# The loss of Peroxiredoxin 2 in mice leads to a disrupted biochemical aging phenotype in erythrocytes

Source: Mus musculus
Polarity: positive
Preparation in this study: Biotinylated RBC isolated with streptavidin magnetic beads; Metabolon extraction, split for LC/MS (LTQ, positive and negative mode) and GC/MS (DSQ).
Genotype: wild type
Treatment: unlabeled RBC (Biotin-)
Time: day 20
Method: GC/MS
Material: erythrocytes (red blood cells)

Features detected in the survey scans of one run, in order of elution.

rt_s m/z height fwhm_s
319 88.1 6.1e4 2
319 87.1 6.0e4 2
319 133.0 1.9e5 1
319 104.1 1.6e5 2
319 89.3 1.5e5 2
319 79.1 1.5e5 1
319 114.8 1.3e5 1
319 66.0 9.8e4 2
319 117.1 9.3e4 1
319 119.0 8.3e4 2
319 106.2 6.5e4 1
319 56.1 6.5e4 2
319 146.3 1.4e5 3
319 51.1 1.2e5 1
319 63.1 1.1e5 1
319 70.1 9.4e4 2
319 55.1 6.2e4 1
320 84.1 7.1e4 3
321 267.1 7.2e4 1
321 191.8 1.1e5 2
321 170.2 6.3e4 1
322 144.3 1.5e5 1
324 163.0 6.7e4 2
325 261.2 2.9e5 1
325 206.6 2.1e5 3
325 133.1 1.9e5 2
325 337.2 2.2e5 1
325 146.1 2.1e5 2
325 208.1 2.1e5 1
325 245.1 2.0e5 1
325 209.0 1.7e5 1
325 171.2 1.7e5 1
325 220.4 1.6e5 1
325 192.1 1.5e5 1
325 130.1 1.4e5 1
325 247.3 1.4e5 1
325 276.2 1.4e5 1
325 218.9 1.3e5 1
325 205.2 1.3e5 1
325 59.1 1.2e5 2
325 167.9 1.0e5 1
325 173.2 8.8e4 1
325 78.1 8.7e4 1
325 174.0 8.6e4 1
325 252.2 8.5e4 1
325 224.1 8.4e4 1
325 155.0 7.8e4 1
325 132.1 7.2e4 1
325 116.4 7.2e4 2
325 133.9 6.7e4 1
325 102.1 6.3e4 1
325 117.1 6.0e4 1
325 341.1 5.9e4 1
325 100.0 1.7e5 2
325 191.2 1.6e5 2
325 232.2 1.6e5 1
325 220.0 1.5e5 1
325 131.1 1.2e5 2
325 189.3 1.2e5 2
325 168.3 9.7e4 1
325 193.0 8.8e4 3
325 251.6 7.9e4 2
325 280.8 7.6e4 2
325 152.2 7.5e4 1
326 145.2 1.2e5 2
326 144.2 7.3e4 1
326 159.1 6.5e4 1
326 116.1 7.5e4 2
326 186.2 9.1e4 2
327 187.5 1.3e5 2
327 69.1 1.7e5 4
327 98.0 1.4e5 2
327 125.4 2.1e5 2
327 55.2 1.5e5 2
327 86.2 1.2e5 2
327 100.1 9.9e4 2
327 124.9 8.4e4 2
328 98.2 1.1e5 1
328 68.2 8.8e4 2
328 57.1 7.8e4 4
328 112.2 7.9e4 3
328 67.0 6.0e4 2
328 133.1 1.2e5 1
329 211.2 1.4e5 1
329 58.1 1.2e5 2
330 131.2 9.5e4 2
331 95.9 6.1e4 2
332 58.1 1.1e5 4
332 190.7 1.0e5 2
332 176.2 9.8e4 1
332 149.2 9.1e4 1
332 102.1 6.0e4 1
332 69.2 7.3e4 2
333 392.2 1.2e5 2
333 193.1 9.7e4 3
333 96.2 7.1e4 2
334 205.2 2.3e5 1
334 191.1 2.1e5 2
334 208.1 1.9e5 3
334 133.1 1.7e5 1
334 336.2 1.5e5 1
334 209.1 1.4e5 2
334 76.1 1.4e5 4
334 205.6 8.2e4 3
334 132.2 7.7e4 1
334 66.2 7.7e4 3
334 151.1 7.5e4 1
334 390.0 6.1e4 1
334 100.1 2.3e5 1
334 188.2 1.6e5 2
334 59.1 1.6e5 1
334 189.1 1.4e5 1
334 206.2 1.3e5 1
334 168.1 1.3e5 1
334 131.1 9.6e4 2
334 145.4 7.9e4 2
334 190.1 7.9e4 1
334 216.2 7.7e4 1
334 172.1 7.6e4 1
334 218.1 7.5e4 1
334 174.1 6.8e4 1
334 103.1 6.0e4 1
335 187.8 6.6e4 1
336 146.5 1.9e5 6
337 198.2 2.4e5 1
338 221.1 1.4e5 2
338 86.2 6.4e4 3
338 221.3 1.6e5 2
338 76.1 1.4e5 3
338 133.1 1.3e5 2
338 131.1 1.3e5 2
338 158.0 1.3e5 1
338 135.1 1.0e5 1
338 70.1 9.7e4 1
338 242.1 9.6e4 1
338 222.2 9.1e4 1
338 189.2 6.4e4 1
338 223.1 6.2e4 1
338 117.0 5.9e4 2
338 149.1 2.2e5 1
338 100.1 2.0e5 1
338 243.1 1.5e5 2
338 168.0 1.5e5 1
338 71.3 1.4e5 3
338 58.1 1.4e5 1
338 145.5 1.2e5 2
338 132.4 1.2e5 1
338 59.1 1.2e5 1
338 66.0 1.2e5 1
338 173.1 9.1e4 1
338 266.2 1.7e5 1
338 70.9 1.0e5 2
338 264.9 7.0e4 1
338 134.1 6.5e4 2
338 102.3 6.1e4 1
339 190.5 9.8e4 2
339 57.1 8.5e4 3
340 189.1 6.2e4 2
340 146.5 9.2e4 2
340 96.1 7.9e4 3
341 133.1 7.1e4 3
341 56.2 7.4e4 2
341 131.1 7.1e4 1
341 72.2 2.4e5 2
341 208.1 1.3e5 4
341 392.1 9.5e4 1
342 99.4 1.4e5 2
342 206.2 9.9e4 3
342 70.1 7.9e4 1
342 98.1 6.2e4 2
342 143.1 7.3e4 1
343 86.2 1.5e5 1
343 190.9 7.7e4 2
343 188.1 9.6e4 3
343 146.4 8.5e4 2
344 144.2 1.1e5 2
344 96.1 7.7e4 1
344 59.1 9.2e4 3
344 58.1 8.1e4 1
345 130.0 1.9e5 1
345 76.5 1.5e5 2
345 202.2 1.3e5 1
345 131.2 1.0e5 1
345 174.2 1.2e5 1
345 130.5 9.4e4 1
345 146.2 6.7e4 3
345 221.2 7.6e4 1
346 133.1 9.7e4 3
346 209.1 1.0e5 3
347 206.4 1.1e5 4
347 133.1 9.4e4 2
347 131.1 8.1e4 1
348 211.1 2.9e5 1
348 282.1 7.4e4 2
348 255.2 7.4e4 1
348 132.6 7.0e4 2
349 145.5 6.6e4 2
349 175.1 1.0e5 1
350 209.2 1.0e5 3
350 120.1 9.2e4 3
350 76.0 1.2e5 8
350 191.1 2.0e5 1
351 66.1 7.4e4 1
351 208.2 1.5e5 6
351 59.1 6.0e4 1
352 281.2 1.3e5 4
353 96.2 9.5e4 1
356 189.2 1.0e5 1
357 282.2 6.4e4 1
358 148.4 9.5e4 1
358 131.1 1.8e5 2
359 71.1 7.4e4 4
359 74.1 2.7e5 2
359 130.1 1.7e5 1
359 72.0 1.6e5 2
359 170.2 1.3e5 3
359 59.1 9.5e4 2
359 78.1 8.8e4 1
359 79.2 8.4e4 1
359 57.2 7.1e4 2
359 58.1 6.9e4 3
359 188.2 1.9e5 2
359 99.0 1.9e5 2
359 66.1 1.9e5 2
359 172.2 1.3e5 1
359 115.0 1.1e5 1
359 132.1 1.0e5 2
359 78.9 7.8e4 3
359 70.0 7.3e4 3
359 99.3 1.2e5 2
359 100.0 1.2e5 2
359 120.1 8.5e4 1
360 191.3 9.4e4 2
360 145.2 8.4e4 2
362 188.0 6.6e4 2
362 281.1 1.2e5 1
362 206.3 8.6e4 3
362 163.2 8.5e4 2
362 176.9 7.3e4 2
362 192.2 2.5e5 2
362 132.9 7.9e4 2
362 123.1 6.8e4 2
362 104.8 6.6e4 2
363 145.6 6.5e4 2
363 86.2 6.0e4 1
364 131.0 6.7e4 2
364 120.1 6.5e4 1
364 133.2 8.2e4 1
364 72.4 1.5e5 2
365 191.2 1.6e5 2
365 205.9 7.4e4 2
366 146.1 6.6e4 2
366 192.5 7.0e4 2
367 148.1 9.1e4 2
367 188.1 9.4e4 2
367 191.8 9.1e4 2
368 100.1 2.4e5 2
368 169.7 1.8e5 2
368 145.8 7.9e4 2
368 115.2 2.0e5 2
368 72.2 1.1e5 3
369 143.2 8.8e4 2
369 68.7 7.7e4 2
369 146.6 1.4e5 2
369 201.3 9.1e4 1
369 196.2 8.4e4 2
370 174.1 7.0e4 1
371 180.3 2.1e5 1
371 289.0 1.7e5 1
371 290.2 1.7e5 1
371 291.1 1.7e5 2
371 280.1 1.5e5 2
371 252.2 1.1e5 2
371 308.0 6.7e4 1
371 150.1 2.3e5 1
371 85.0 2.1e5 1
371 287.0 1.9e5 1
371 106.0 1.9e5 1
371 129.3 1.5e5 2
371 101.0 1.5e5 2
371 63.2 1.5e5 2
371 309.2 1.4e5 1
371 289.7 1.4e5 1
371 278.6 1.2e5 1
371 307.1 1.2e5 1
371 202.2 1.1e5 2
371 239.2 1.1e5 2
371 308.5 9.9e4 2
371 169.1 9.2e4 2
371 171.3 8.6e4 1
371 86.1 8.0e4 3
371 185.1 8.0e4 1
371 277.8 7.5e4 2
371 53.1 7.1e4 1
371 237.2 6.9e4 1
371 97.2 6.1e4 2
371 95.2 5.9e4 1
372 188.2 3.0e5 2
372 203.0 2.8e5 1
372 107.0 2.8e5 1
372 292.3 2.8e5 1
372 204.1 2.6e5 1
372 180.0 2.5e5 2
372 268.1 2.5e5 2
372 79.1 2.5e5 1
372 55.1 2.4e5 1
372 166.1 2.3e5 1
372 102.1 2.3e5 1
372 129.0 2.3e5 1
372 161.1 2.2e5 1
372 164.2 1.9e5 1
372 214.0 1.9e5 1
372 279.4 1.8e5 1
372 69.1 1.8e5 5
372 144.3 1.6e5 3
372 66.1 1.4e5 2
372 143.3 1.4e5 1
372 184.1 1.2e5 1
372 310.0 1.2e5 2
372 167.9 1.2e5 1
372 96.2 1.1e5 1
372 113.1 1.1e5 2
372 175.1 1.1e5 1
372 219.2 1.0e5 1
372 266.4 9.3e4 2
372 81.3 8.9e4 1
372 52.2 8.8e4 1
372 159.0 8.6e4 1
372 287.5 8.4e4 2
372 304.9 8.1e4 2
372 108.2 7.8e4 1
372 62.0 7.5e4 2
372 88.0 7.4e4 1
372 62.9 7.1e4 2
372 277.3 7.1e4 2
372 50.3 6.4e4 2
372 203.5 1.7e5 2
372 51.1 1.5e5 1
372 109.0 7.7e4 1
372 158.2 1.9e5 2
372 114.3 1.1e5 1
372 218.3 1.1e5 1
373 99.4 8.4e4 4
373 68.2 6.5e4 3
373 56.0 1.8e5 1
373 98.2 9.1e4 2
373 159.2 7.6e4 2
373 141.1 7.0e4 3
373 84.1 8.9e4 2
374 128.1 2.9e5 2
374 100.1 1.5e5 3
374 127.1 1.1e5 1
374 76.1 8.7e4 2
374 192.1 8.5e4 1
375 205.1 6.0e4 1
375 192.4 8.4e4 2
376 188.2 7.7e4 2
377 131.1 9.0e4 1
377 146.6 2.2e5 1
377 205.5 6.7e4 2
378 100.1 8.3e4 1
378 68.8 8.9e4 2
379 189.2 1.1e5 1
379 149.1 7.0e4 1
380 221.2 1.0e5 1
382 68.8 7.9e4 2
382 158.2 6.7e4 1
383 206.7 2.4e5 2
383 192.8 8.4e4 2
384 146.6 1.5e5 3
384 71.5 6.4e4 2
385 316.1 1.6e5 1
386 216.2 1.9e5 1
386 140.5 1.5e5 1
386 59.1 9.9e4 2
386 71.1 6.0e4 2
386 100.2 6.5e4 1
386 74.1 1.9e5 3
386 141.0 1.7e5 2
386 66.1 8.2e4 2
386 193.1 7.1e4 1
387 221.1 8.2e4 1
387 429.3 1.9e5 2
387 146.5 1.8e5 4
387 67.1 6.1e4 2
387 112.2 2.2e5 1
387 430.1 1.4e5 1
387 431.3 1.3e5 1
387 224.2 9.7e4 2
387 149.1 7.4e4 3
387 340.1 6.3e4 2
387 72.2 2.4e5 1
387 191.2 1.1e5 3
387 209.2 1.0e5 4
387 146.2 1.0e5 5
387 56.0 1.0e5 2
387 98.1 8.3e4 2
388 111.8 1.1e5 1
388 56.2 9.1e4 2
388 84.2 6.3e4 2
